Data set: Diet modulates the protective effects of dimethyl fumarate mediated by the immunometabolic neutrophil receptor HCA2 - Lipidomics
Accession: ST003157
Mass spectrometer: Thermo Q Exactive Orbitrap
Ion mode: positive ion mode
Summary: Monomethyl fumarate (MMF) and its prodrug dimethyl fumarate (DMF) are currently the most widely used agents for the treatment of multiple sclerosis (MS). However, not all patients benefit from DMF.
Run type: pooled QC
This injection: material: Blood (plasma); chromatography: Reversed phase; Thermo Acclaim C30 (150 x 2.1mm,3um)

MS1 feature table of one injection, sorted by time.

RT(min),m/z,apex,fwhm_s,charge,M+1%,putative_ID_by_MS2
1.20,760.456,4.1e7,6,2,66,
1.20,738.443,3.4e7,9,2,75,
1.20,782.468,3.1e7,9,2,59,
1.20,716.430,3.1e7,6,2,78,
1.20,694.417,3.0e7,6,2,56,
1.20,672.404,2.8e7,6,2,65,
1.20,557.008,2.3e7,5,3,67,
1.20,542.332,2.2e7,5,3,66,
1.20,571.683,2.2e7,5,3,70,
1.20,586.358,1.9e7,5,-,-,
1.20,804.482,1.8e7,9,2,83,
1.20,527.657,1.6e7,5,3,69,
1.20,826.494,1.4e7,9,2,77,
1.20,773.955,1.0e7,8,-,-,
1.20,606.365,1.0e7,5,2,80,
1.20,870.519,9.4e6,11,2,60,
1.24,650.391,2.2e7,6,2,57,
1.24,628.378,1.7e7,6,2,57,
1.24,718.908,1.2e7,12,2,90,
1.24,770.920,1.1e7,12,2,100,
1.24,543.984,1.0e7,9,-,-,
1.26,897.489,1.6e7,9,2,94,
1.26,696.895,1.4e7,12,2,65,
1.26,748.907,1.4e7,12,-,-,
1.26,674.882,1.4e7,7,2,43,
1.26,740.921,1.1e7,14,2,101,
1.29,751.385,6.8e7,7,2,68,
1.29,795.411,6.4e7,7,2,81,
1.29,729.372,6.4e7,10,2,65,
1.29,817.423,6.3e7,7,2,76,
1.29,773.398,6.0e7,7,2,84,
1.29,839.436,5.1e7,7,2,77,
1.29,707.359,4.8e7,9,2,77,
1.29,721.385,4.8e7,7,2,69,
1.29,787.424,4.8e7,10,2,63,
1.29,743.398,4.3e7,9,2,78,
1.29,685.346,4.1e7,7,2,65,
1.29,861.450,4.0e7,9,2,74,
1.29,809.437,4.0e7,10,2,58,
1.29,699.372,3.6e7,7,2,97,
1.29,765.411,3.6e7,12,2,98,
1.29,831.450,3.5e7,12,2,69,
1.29,803.398,3.4e7,7,2,75,
1.29,883.462,3.3e7,9,2,70,
1.29,677.359,3.2e7,9,2,78,
1.29,781.385,3.2e7,7,2,85,
1.29,759.372,3.1e7,7,2,60,
1.29,847.423,3.0e7,7,2,62,
1.29,825.411,2.9e7,7,2,88,
1.29,715.346,2.8e7,7,1,20,
1.29,663.333,2.7e7,12,2,75,
1.29,655.346,2.5e7,9,2,55,
1.29,853.463,2.4e7,10,2,73,
1.29,737.359,2.3e7,7,2,103,
1.29,641.320,2.1e7,7,2,61,
1.29,905.476,2.0e7,12,2,86,
1.29,633.334,2.0e7,9,2,52,
1.29,869.437,2.0e7,7,2,103,
1.29,891.450,2.0e7,10,2,87,
1.29,927.489,1.8e7,12,2,78,
1.29,875.475,1.8e7,9,2,92,
1.29,693.333,1.7e7,7,2,79,
1.29,1347.704,1.3e7,10,1,63,
1.29,1303.678,1.3e7,10,1,62,
1.29,1243.676,1.2e7,10,1,46,
1.29,619.306,1.2e7,7,2,58,
1.29,784.947,1.2e7,12,2,85,
1.29,762.935,1.1e7,12,2,79,
1.29,671.320,1.1e7,7,2,78,
1.29,715.847,1.1e7,7,2,53,
1.29,949.502,1.1e7,7,2,92,
1.29,919.502,1.0e7,7,2,63,
1.29,1287.705,1.0e7,10,1,71,
1.29,611.320,9.9e6,9,2,61,
1.29,971.513,9.9e6,7,2,85,
1.31,1199.651,1.2e7,10,1,61,
1.31,1391.729,1.1e7,10,1,62,
1.31,1435.757,9.5e6,8,1,69,
1.69,279.114,4.9e7,9,1,14,
1.79,440.274,1.7e7,11,1,23,C20H43NO7P+
2.29,518.321,2.6e7,12,1,28,LPC 18:3; C26H48NO7P [M+H]+
2.33,468.306,5.5e7,11,1,25,
2.42,590.318,1.5e7,11,1,32,
2.46,568.336,2.0e8,14,1,31,LPC 22:6; C30H50NO7P [M+H]+
2.46,494.321,1.1e8,14,1,27,
2.50,1111.663,1.7e7,10,1,50,
2.50,1013.651,1.0e7,13,1,64,
2.50,1037.650,9.8e6,10,1,68,
2.54,544.337,6.1e8,12,1,31,
2.54,1087.665,4.9e7,12,1,67,
2.54,566.318,2.3e7,15,1,32,
2.54,1109.648,1.9e7,13,1,59,
2.54,526.326,1.4e7,12,1,30,
2.59,1063.666,1.2e8,13,1,61,
2.59,1085.648,2.6e7,16,1,70,
2.67,520.337,1.3e9,15,1,29,
2.67,1039.666,2.3e8,10,1,59,
2.67,502.326,3.3e7,15,1,31,
2.69,482.321,1.2e7,12,1,23,
2.69,1580.978,9.8e6,10,1,78,
2.72,1061.648,5.5e7,14,1,60,
2.76,455.270,5.7e7,11,1,29,
2.76,542.318,3.9e7,16,1,30,
2.76,483.245,1.3e7,13,1,23,
2.94,546.352,1.4e8,11,1,29,
2.94,570.351,7.8e7,11,1,32,
2.94,568.333,1.5e7,12,1,34,
2.94,1065.679,9.7e6,14,1,61,
2.99,518.318,5.2e7,22,1,26,C24H50NNaO7P+
3.08,459.245,9.6e6,22,1,27,
3.13,496.337,1.5e9,14,1,27,C24H51NO7P+
3.13,991.667,3.5e8,11,1,52,
3.13,1013.649,6.4e7,14,1,51,C48H100N2NaO14P2+
3.13,478.326,5.0e7,11,1,28,
3.16,1508.978,1.7e7,11,1,79,
3.19,1041.681,1.6e7,24,1,62,
3.22,1017.682,8.7e7,15,1,58,
3.22,1024.726,3.1e7,8,1,53,
3.22,1039.664,2.6e7,14,1,50,
3.27,528.390,1.5e7,13,-,-,
3.30,522.352,9.6e8,13,1,29,LPC 18:1; C26H52NO7P [M+H]+
3.30,529.396,2.3e8,13,1,27,
3.30,1043.697,1.1e8,11,1,58,
3.30,1050.741,5.3e7,9,1,47,
3.30,504.341,2.6e7,11,1,28,
3.33,1065.679,4.1e7,14,1,66,C52H104N2NaO14P2+
3.33,1072.723,1.6e7,11,1,58,
3.36,544.334,4.1e7,17,1,33,LPC 18:1; C26H52NO7P [M+Na]+
3.36,485.261,1.2e7,14,1,28,
3.45,674.439,9.8e6,17,3,105,
3.50,548.367,2.8e7,14,1,29,
3.50,645.089,1.1e7,18,3,120,
3.50,936.603,1.0e7,16,2,95,
3.54,870.564,2.3e7,16,2,94,
3.54,892.577,2.2e7,16,2,86,
3.54,914.591,1.4e7,16,2,103,
3.54,630.413,1.2e7,16,3,100,
3.54,615.738,1.1e7,16,3,94,
3.59,848.551,2.2e7,16,2,88,
3.59,482.357,1.9e7,13,1,28,
3.59,826.538,1.8e7,18,2,88,
3.63,510.352,3.0e7,13,1,29,
3.63,804.526,1.4e7,15,2,91,
3.68,782.513,1.1e7,18,2,87,
3.71,616.173,2.0e7,21,1,42,
3.71,508.373,9.4e6,12,1,28,
4.01,524.368,1.8e9,12,1,30,
4.01,1047.729,2.6e8,10,1,60,C52H109N2O14P2+
4.01,1069.711,1.2e8,12,1,59,C52H108N2NaO14P2+
4.01,506.358,4.3e7,12,1,28,C26H53NO6P+
4.01,1593.072,2.5e7,8,1,103,
4.01,1070.213,1.2e7,10,1,30,
4.01,1331.392,1.2e7,8,2,116,
4.06,524.327,9.7e6,14,-,-,
4.09,550.383,3.7e7,10,1,28,
4.12,546.350,1.0e8,22,1,32,
4.12,487.277,2.3e7,21,1,27,
4.39,538.385,2.0e7,9,1,30,LPC 19:0; C27H56NO7P [M+H]+
4.82,552.401,1.6e7,9,1,31,
5.83,650.476,1.5e7,12,1,39,C34H69NO8P+
6.96,675.544,3.1e7,13,1,42,C37H75N2O6P [M+H]+
6.96,778.538,1.3e7,15,1,49,C44H76NO8P [M+H]+
6.96,697.525,1.0e7,13,1,44,C37H75N2NaO6P+
7.08,678.506,4.7e7,15,1,41,C36H72NO8P [M+H]+
7.13,854.568,2.9e7,13,1,55,PC 42:10; C50H80NO8P [M+H]+
7.17,701.559,6.1e7,12,1,43,C39H77N2O6P [M+H]+
7.17,804.553,3.3e7,19,1,53,PC 38:7; C46H78NO8P [M+H]+
7.17,723.540,2.0e7,12,1,45,C39H77N2NaO6P+
7.21,704.522,2.8e7,15,1,44,PC 30:1; C38H74NO8P [M+H]+
7.31,754.537,5.1e7,16,1,47,
7.46,830.568,1.3e8,16,1,55,
7.46,780.552,1.2e8,18,1,48,C44H78NO8P [M+H]+
7.46,852.549,2.3e7,11,1,53,
7.46,802.534,2.0e7,16,1,47,C44H78NNaO8P+
7.46,608.464,1.2e7,14,1,36,LPC 24:0; C32H66NO7P [M+H]+
7.51,730.537,1.4e8,15,1,44,C40H77NO8P+
7.51,752.519,2.5e7,15,1,44,C40H76NO8P [M+Na]+
7.67,689.558,3.2e7,13,1,45,
7.67,711.540,9.4e6,13,1,47,
7.72,756.553,2.6e8,22,1,46,
7.72,778.534,4.1e7,21,1,45,C42H78NNaO8P+
7.77,806.568,4.9e8,14,1,51,C46H81NO8P+
7.77,828.549,7.1e7,14,1,50,
7.77,896.536,1.1e7,14,1,51,
7.90,599.502,4.2e7,12,1,43,
7.90,876.558,1.9e7,12,1,49,
8.02,782.569,8.4e8,17,1,49,
8.02,804.549,1.0e8,17,1,48,
8.02,625.518,2.0e7,14,1,43,C41H69O4+
8.02,1564.128,1.7e7,11,1,93,
8.02,1586.110,1.5e7,14,1,100,
8.02,902.574,1.1e7,14,1,47,
8.02,872.537,1.1e7,20,1,49,
8.08,856.583,3.3e7,17,1,56,C50H83NO8P+
8.08,768.554,2.5e7,15,1,46,
8.13,575.502,1.5e7,12,1,39,C37H68O5 [M+H-H2O]+
8.22,794.568,1.3e7,16,1,51,C45H81NO8P+
8.35,744.554,6.3e7,14,1,46,
8.35,1194.817,4.5e7,12,1,78,
8.35,1199.772,9.6e6,8,1,89,
8.39,896.535,9.8e6,25,1,51,
8.46,828.549,9.0e7,22,1,49,
8.46,770.568,2.7e7,19,1,46,C43H81NO8P+
8.46,1562.110,1.1e7,16,1,82,
8.50,806.568,2.7e9,13,1,51,PC 38:6; C46H80NO8P [M+H]+
8.50,703.573,6.6e8,13,1,43,
8.50,1612.127,1.8e8,13,1,100,
8.50,1509.133,6.4e7,13,1,92,
8.50,1634.109,4.2e7,13,1,122,
8.50,725.555,3.4e7,22,1,42,
8.50,1531.114,2.3e7,13,1,103,
8.50,1583.114,1.1e7,13,1,87,
8.55,1638.142,3.1e7,15,1,106,
8.61,832.583,5.2e8,16,1,54,C48H82NO8P [M+H]+
8.61,706.537,1.4e8,16,1,45,C38H77NO8P+
8.61,1660.123,1.2e7,12,1,106,
8.66,738.646,3.2e8,17,1,46,
8.66,854.565,3.2e7,16,1,53,
8.71,760.627,4.4e7,13,1,43,
8.71,792.589,2.2e7,13,1,47,PC O-38:6; C46H82NO7P [M+H]+
8.71,737.640,1.4e7,13,-,-,
8.77,732.553,5.7e8,17,1,45,
8.77,754.534,6.5e7,14,-,-,
8.83,1514.113,7.4e7,14,1,93,
8.83,729.589,1.7e7,18,1,45,C41H82N2O6P+
8.83,858.598,1.2e7,27,1,50,C50H84NO8P [M+H]+
8.89,782.568,5.2e9,18,1,49,
8.89,1564.129,5.8e8,14,1,97,
8.89,804.549,8.4e7,18,1,49,C44H80NO8P [M+Na]+
8.89,1586.109,3.6e7,14,1,116,
8.89,786.578,2.0e7,18,-,-,
8.89,2369.177,1.6e7,11,-,-,
8.89,2369.676,1.5e7,18,1,59,
8.89,764.522,1.4e7,14,1,49,
8.94,570.546,6.2e7,14,1,35,
8.94,1524.120,2.7e7,14,-,-,
8.94,1526.127,9.7e6,11,-,-,
9.00,808.582,1.6e9,14,1,51,
9.00,1590.142,1.8e8,14,1,98,
9.00,1616.158,4.4e7,14,1,105,
9.00,830.564,3.5e7,14,1,49,
9.00,1613.127,2.1e7,11,-,-,
9.07,805.619,1.4e7,11,-,-,
9.07,2320.670,1.2e7,15,1,126,
9.07,820.580,1.0e7,15,-,-,C47H82NO8P [M+H]+
9.07,1563.109,1.0e7,21,-,-,
9.12,758.569,7.3e9,21,1,46,C42H81NO8P+
9.12,1540.126,1.8e8,14,1,89,
9.12,1567.143,1.5e8,25,-,-,
9.12,2273.685,1.5e7,10,1,178,
9.12,1895.908,1.5e7,10,-,-,
9.12,1906.400,1.3e7,10,2,123,
9.12,1527.117,1.0e7,21,2,165,
9.12,2321.180,9.8e6,27,2,156,
9.12,1908.412,9.4e6,13,-,-,
9.18,1516.130,1.4e9,13,1,94,
9.18,1538.110,5.7e7,17,1,123,
9.18,758.641,4.5e7,21,-,-,
9.18,1917.390,3.4e7,13,2,117,
9.18,758.626,3.4e7,13,-,-,
9.18,1543.590,3.1e7,13,1,77,
9.18,1538.611,2.9e7,13,2,244,
9.18,758.512,2.4e7,17,1,59,
9.18,2295.673,1.9e7,13,2,161,
9.18,758.477,1.8e7,17,-,-,
9.18,1929.893,1.4e7,17,2,193,
9.18,2308.680,1.3e7,21,2,165,
9.18,1556.093,9.9e6,13,2,121,
9.24,1542.144,4.1e8,17,1,92,
9.24,780.549,1.5e8,20,1,47,C42H80NO8P [M+Na]+
9.24,1159.331,1.8e7,14,2,117,
9.24,1551.115,1.6e7,17,2,142,
9.24,790.571,1.4e7,13,1,51,PC O-38:7; C46H80NO7P [M+H]+
9.24,1540.621,1.1e7,14,1,61,
9.29,784.583,2.3e9,17,1,48,
9.29,1568.156,1.1e8,27,1,88,
9.29,1564.628,1.6e7,17,2,275,
9.29,1943.405,1.4e7,28,2,135,
9.29,1498.083,1.2e7,10,1,82,
9.29,1172.338,1.2e7,17,2,113,
9.29,1956.414,1.0e7,17,1,87,
9.29,1956.917,1.0e7,17,1,72,
9.35,740.523,2.1e7,13,1,41,C41H75NO8P+
9.35,1591.147,1.6e7,17,-,-,
9.35,784.660,1.1e7,37,1,55,
9.40,806.566,8.8e7,24,1,46,
9.40,820.583,3.1e7,18,1,52,C47H82NO8P [M+H]+
9.40,766.537,1.6e7,18,1,49,C43H77NO8P+
9.40,577.519,9.6e6,14,1,43,C37H69O4+
9.52,720.554,9.5e6,14,1,39,C39H79NO8P+
9.58,775.594,6.1e7,14,1,42,
9.58,1511.173,3.8e7,14,1,82,
9.58,830.565,2.3e7,31,1,54,
9.58,753.543,1.4e7,14,1,48,
9.58,1559.173,1.3e7,14,1,120,
9.58,716.522,1.1e7,14,1,36,C39H75NO8P+
9.58,1583.172,1.1e7,11,1,120,
9.63,753.613,2.0e9,17,1,45,
9.63,808.584,1.2e9,17,1,52,
9.63,1561.189,1.4e8,14,1,96,
9.63,1537.189,1.4e8,14,1,86,
9.63,752.608,1.2e8,17,-,-,
9.63,1506.218,1.2e8,14,1,87,
9.63,792.589,4.3e7,17,1,47,PC O-38:6; C46H82NO7P [M+H]+
9.63,1616.160,3.7e7,14,1,108,
9.63,1640.167,3.7e7,14,1,90,
9.63,1695.138,1.9e7,13,1,102,
9.63,1505.212,1.5e7,14,-,-,
9.70,627.534,2.4e8,13,1,44,
9.70,904.590,1.0e8,13,1,54,
9.70,1592.160,7.7e7,17,1,100,
9.70,746.570,6.5e7,17,1,42,C41H80NO8P [M+H]+
9.70,1568.159,5.3e7,13,1,83,
9.70,887.563,3.6e7,13,1,56,
9.70,818.603,3.1e7,17,1,51,
9.70,1671.139,1.8e7,13,1,101,
9.70,1774.119,1.3e7,13,1,101,
9.70,1791.145,1.3e7,13,1,112,
9.70,1587.205,1.3e7,17,1,97,
9.75,834.599,2.4e8,17,1,53,C48H84NO8P [M+H]+
9.75,909.545,1.3e7,17,1,51,
9.80,766.574,8.5e7,17,1,48,C44H81NO7P+
9.86,856.582,1.3e7,17,1,54,
9.91,796.585,1.3e8,17,1,50,C45H83NO8P+
9.91,807.637,4.0e7,17,1,50,
9.91,603.535,3.1e7,17,1,44,
9.91,818.566,1.5e7,17,1,54,C45H82NNaO8P+
9.91,880.591,1.3e7,17,1,52,
9.91,780.552,1.1e7,29,1,48,C42H80NO8P [M+Na]+
9.98,822.600,1.3e7,20,1,50,C47H85NO8P+
10.03,663.454,6.2e8,15,1,46,
10.03,1342.929,2.4e8,13,1,94,
10.03,607.391,1.1e8,13,1,39,
10.03,1347.883,8.9e7,9,1,95,
10.03,680.480,8.9e7,15,1,46,
10.03,685.435,7.4e7,15,1,46,
10.03,708.512,4.1e7,13,1,51,
10.03,551.328,3.5e7,13,1,36,
10.03,1370.958,2.2e7,9,-,-,
10.03,495.266,1.9e7,13,1,31,
10.03,1325.902,1.7e7,9,1,95,
10.03,723.510,1.3e7,15,-,-,
10.03,711.566,1.1e7,13,1,42,
10.03,721.507,1.0e7,9,1,71,
10.17,768.592,2.0e8,17,1,49,C44H83NO7P+
10.17,794.569,2.9e7,17,1,50,
10.17,790.572,2.8e7,17,1,48,
10.17,742.575,2.7e7,16,1,46,C42H80NO7P [M+H]+
10.23,772.586,2.4e8,17,1,47,C43H82NO8P [M+H]+
10.23,794.605,1.9e8,18,1,51,PC O-38:5; C46H84NO7P [M+H]+
10.23,816.588,3.0e7,14,1,51,
10.23,798.600,2.6e7,20,1,49,C45H85NO8P+
10.23,724.529,1.2e7,12,1,48,
10.30,784.586,6.3e8,19,1,49,
10.30,806.567,8.4e7,15,1,48,C44H82NNaO8P+
10.30,832.584,2.9e7,21,1,49,C46H84NO8P [M+Na]+
10.37,1618.176,2.9e7,19,1,99,
10.42,834.601,1.3e9,18,1,53,C48H84NO8P [M+H]+
10.42,856.582,8.8e7,15,1,55,
10.42,1668.193,3.7e7,15,1,104,
10.42,860.616,2.2e7,19,1,54,
10.42,1644.193,1.3e7,15,1,100,
10.42,1640.160,1.1e7,15,1,109,
10.48,734.570,5.3e8,18,1,44,
10.48,731.607,7.1e7,14,1,48,SM 36:1;O2; C41H83N2O6P [M+H]+
10.48,744.590,6.5e7,14,1,45,
10.48,756.552,3.2e7,14,1,42,
10.48,1568.162,2.4e7,22,1,95,
10.48,820.621,1.1e7,18,1,54,C48H86NO7P [M+H]+
10.48,1590.143,9.5e6,18,1,114,
10.54,1594.177,4.6e7,15,1,95,
10.54,1494.147,3.6e7,14,1,98,
10.54,627.535,1.9e7,15,1,45,
10.54,771.608,1.2e7,15,-,-,
10.54,1616.161,1.1e7,18,1,118,
10.54,1516.126,1.1e7,11,1,94,
10.66,760.586,4.5e9,21,1,46,
10.66,1520.163,4.6e8,13,1,93,
10.66,782.566,9.9e7,21,1,50,C42H82NNaO8P+
10.66,1542.143,6.3e7,21,1,101,
10.66,2303.226,2.9e7,13,1,37,
10.66,1542.646,1.7e7,13,1,62,
10.66,2301.722,1.7e7,13,1,221,
10.66,1531.654,1.2e7,13,2,105,
10.66,1162.357,1.2e7,13,2,133,
10.66,1912.445,1.1e7,13,-,-,
10.66,1911.944,1.0e7,13,-,-,
10.66,822.599,1.0e7,17,1,54,C47H85NO8P+
10.66,1921.932,9.7e6,13,2,206,
10.72,1546.177,8.6e7,17,1,94,
10.72,1936.445,1.2e7,10,-,-,
10.72,1556.155,1.1e7,14,-,-,
10.83,1570.178,1.5e8,16,1,100,
10.83,684.203,1.7e7,13,1,61,
10.83,1592.159,1.7e7,20,1,113,
10.83,1574.196,1.2e7,13,-,-,
10.88,836.614,7.2e7,26,1,58,
10.88,794.605,1.5e7,17,1,46,C46H84NO7P [M+H]+
10.88,810.703,1.0e7,13,1,44,
10.93,810.601,4.6e9,17,1,52,C46H84NO8P [M+H]+
